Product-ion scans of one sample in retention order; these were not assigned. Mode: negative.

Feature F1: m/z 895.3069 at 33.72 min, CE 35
ProductMz,RA
405.170,0.167
445.238,1.000
448.690,0.075

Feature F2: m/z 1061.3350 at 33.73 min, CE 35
ProductMz,RA
577.435,0.157
579.370,0.320
612.884,0.363
810.525,0.676
897.031,1.000
931.413,0.234
999.609,0.206
1025.470,0.536
1031.153,0.827
1043.181,0.808

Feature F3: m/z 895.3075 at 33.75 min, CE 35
ProductMz,RA
405.215,0.165
445.209,1.000
448.417,0.044
449.085,0.049

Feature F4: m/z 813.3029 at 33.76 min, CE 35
ProductMz,RA
445.295,1.000
593.402,0.056
696.971,0.051
766.243,0.048
769.297,0.150
773.359,0.040
795.014,0.093

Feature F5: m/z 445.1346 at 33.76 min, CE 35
ProductMz,RA
157.008,0.205
160.929,0.324
175.022,0.381
269.218,0.590
270.197,0.115
327.213,0.110
365.038,0.052
383.278,0.187
385.175,0.748
386.246,0.253
401.190,0.052
409.270,0.053
427.274,1.000
428.292,0.309

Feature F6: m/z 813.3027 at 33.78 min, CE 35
ProductMz,RA
445.334,1.000
607.446,0.104
766.901,0.040

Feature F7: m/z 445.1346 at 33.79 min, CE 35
ProductMz,RA
156.954,0.273
159.003,0.057
160.992,0.408
175.009,0.597
251.113,0.053
269.096,0.677
270.012,0.168
327.178,0.094
383.160,0.372
385.160,0.993
386.239,0.283
409.178,0.064
427.196,1.000
428.228,0.327

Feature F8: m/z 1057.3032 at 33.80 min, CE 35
ProductMz,RA
480.856,0.194
907.218,0.109
909.372,0.428
1034.735,0.808
1038.868,0.933
1039.472,1.000

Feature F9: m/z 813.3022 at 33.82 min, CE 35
ProductMz,RA
368.054,0.103
445.338,0.398
446.368,0.238
484.431,0.162
663.689,0.097
681.664,0.088
699.262,0.461
738.391,0.097
769.416,0.099
770.338,0.222
778.274,0.415
783.510,0.108
791.434,0.090
796.334,1.000

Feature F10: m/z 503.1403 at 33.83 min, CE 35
ProductMz,RA
310.986,0.076
323.236,0.064
341.129,0.089
346.076,0.055
359.157,0.066
383.173,0.058
387.133,0.094
388.234,0.044
445.214,0.071
457.248,1.000
459.138,0.097
466.709,0.074
467.392,0.168
485.234,0.098

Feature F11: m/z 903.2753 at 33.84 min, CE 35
ProductMz,RA
445.229,1.000

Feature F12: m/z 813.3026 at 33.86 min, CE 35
ProductMz,RA
445.240,1.000
681.451,0.051
778.334,0.093
795.872,0.049
796.509,0.108

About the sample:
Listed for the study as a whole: Petroselinum crispum, blank sample
Instrument: LTQ-FT (Thermo Fisher Scientific)
Run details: cultivar: Paramount; organism: Petroselinum crispum; tissue: shoot; treatment: cultivation shelf grown
Dataset: LC-MS analysis of parsley
